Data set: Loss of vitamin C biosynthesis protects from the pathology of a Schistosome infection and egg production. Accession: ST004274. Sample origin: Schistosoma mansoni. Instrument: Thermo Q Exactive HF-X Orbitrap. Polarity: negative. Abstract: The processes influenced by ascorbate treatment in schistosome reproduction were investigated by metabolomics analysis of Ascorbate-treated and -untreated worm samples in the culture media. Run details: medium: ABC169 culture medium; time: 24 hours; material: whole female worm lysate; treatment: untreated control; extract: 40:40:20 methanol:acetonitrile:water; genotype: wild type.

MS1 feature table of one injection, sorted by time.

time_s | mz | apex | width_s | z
307 | 179.067 | 6.0e5 | 16 | -
307 | 204.000 | 1.1e5 | 11 | -
308 | 322.069 | 3.8e5 | 18 | -
308 | 143.991 | 3.5e5 | 17 | -
308 | 153.031 | 1.1e5 | 6 | -
309 | 338.043 | 1.9e5 | 17 | -
309 | 219.978 | 1.4e5 | 14 | -
309 | 303.081 | 1.1e5 | 16 | -
309 | 222.952 | 1.0e5 | 9 | -
310 | 201.026 | 2.5e6 | 35 | -
310 | 130.114 | 1.1e6 | 17 | -
310 | 143.035 | 2.2e5 | 15 | -
310 | 479.197 | 1.7e5 | 8 | -
310 | 234.976 | 1.6e5 | 25 | -
310 | 176.136 | 1.6e5 | 17 | -
310 | 127.897 | 1.4e5 | 27 | -
310 | 322.077 | 1.3e5 | 10 | -
310 | 146.082 | 1.1e5 | 11 | -
310 | 159.965 | 1.1e5 | 15 | -
311 | 102.056 | 1.1e6 | 32 | -
311 | 240.970 | 7.8e5 | 56 | -
311 | 253.131 | 6.5e5 | 9 | -
311 | 259.120 | 4.6e5 | 11 | 1
311 | 166.018 | 4.0e5 | 6 | -
311 | 288.077 | 2.6e5 | 10 | -
311 | 134.865 | 1.7e5 | 5 | -
312 | 130.115 | 1.5e6 | 10 | -
312 | 203.104 | 1.3e6 | 8 | 1
312 | 130.051 | 7.1e5 | 14 | -
312 | 255.237 | 6.1e5 | 33 | -
312 | 215.065 | 2.9e5 | 11 | -
312 | 176.049 | 1.9e5 | 9 | -
312 | 270.146 | 1.6e5 | 10 | -
312 | 156.963 | 1.3e5 | 7 | -
313 | 186.046 | 2.2e6 | 3 | -
313 | 224.166 | 6.5e5 | 9 | -
313 | 201.058 | 2.6e5 | 6 | -
313 | 173.045 | 2.4e5 | 8 | -
313 | 130.096 | 1.8e5 | 15 | -
313 | 178.072 | 1.8e5 | 8 | -
313 | 101.062 | 1.7e5 | 15 | -
313 | 105.019 | 1.5e5 | 7 | -
313 | 246.067 | 1.4e5 | 7 | -
314 | 217.003 | 2.5e6 | 40 | -
314 | 247.166 | 1.3e6 | 15 | -
314 | 212.090 | 1.3e6 | 11 | 1
314 | 103.040 | 9.1e5 | 34 | -
314 | 169.098 | 5.8e5 | 8 | -
314 | 174.002 | 4.9e5 | 6 | -
314 | 228.064 | 4.8e5 | 16 | -
314 | 144.067 | 3.5e5 | 10 | -
314 | 203.023 | 3.1e5 | 32 | -
314 | 319.095 | 2.3e5 | 9 | -
314 | 226.075 | 1.9e5 | 7 | -
314 | 143.021 | 1.8e5 | 40 | -
316 | 239.077 | 4.1e5 | 41 | -
316 | 269.249 | 3.3e5 | 25 | -
316 | 283.164 | 3.0e5 | 8 | -
316 | 135.027 | 2.9e5 | 7 | -
316 | 280.140 | 2.8e5 | 5 | -
317 | 242.101 | 6.7e5 | 8 | -
317 | 255.310 | 2.4e5 | 18 | -
318 | 130.060 | 1.7e6 | 11 | -
318 | 225.407 | 5.6e5 | 7 | -
318 | 267.074 | 5.6e5 | 9 | -
318 | 242.967 | 4.3e5 | 43 | -
319 | 217.012 | 1.0e6 | 14 | -
319 | 130.091 | 8.0e5 | 11 | -
319 | 173.093 | 6.3e5 | 12 | -
319 | 349.105 | 4.8e5 | 10 | -
319 | 181.051 | 2.9e5 | 14 | -
320 | 187.048 | 5.7e5 | 11 | -
320 | 261.047 | 3.7e5 | 6 | -
320 | 202.026 | 2.8e5 | 23 | -
320 | 127.015 | 2.1e5 | 9 | -
321 | 187.089 | 1.2e6 | 19 | -
321 | 219.068 | 9.5e5 | 8 | -
321 | 171.015 | 2.4e5 | 9 | -
322 | 206.995 | 2.0e6 | 15 | -
322 | 186.994 | 1.5e6 | 14 | -
322 | 187.037 | 1.2e6 | 14 | -
322 | 186.049 | 9.1e5 | 11 | -
322 | 222.969 | 8.6e5 | 12 | -
324 | 177.096 | 1.7e6 | 24 | -
324 | 187.001 | 7.4e5 | 17 | -
325 | 212.060 | 3.0e6 | 10 | -
325 | 130.059 | 7.5e5 | 20 | -
325 | 88.803 | 5.9e5 | 10 | -
326 | 189.046 | 1.3e6 | 18 | -
326 | 295.061 | 6.9e5 | 7 | -
326 | 130.115 | 6.6e5 | 16 | -
326 | 221.012 | 5.9e5 | 15 | -
326 | 300.492 | 5.6e5 | 19 | -
326 | 231.036 | 4.9e5 | 12 | -
327 | 171.027 | 2.8e6 | 18 | -
327 | 71.014 | 1.2e6 | 10 | -
327 | 114.024 | 7.2e5 | 11 | -
327 | 277.024 | 4.5e5 | 9 | -
327 | 199.072 | 4.0e5 | 16 | -
328 | 77.830 | 5.2e5 | 12 | -
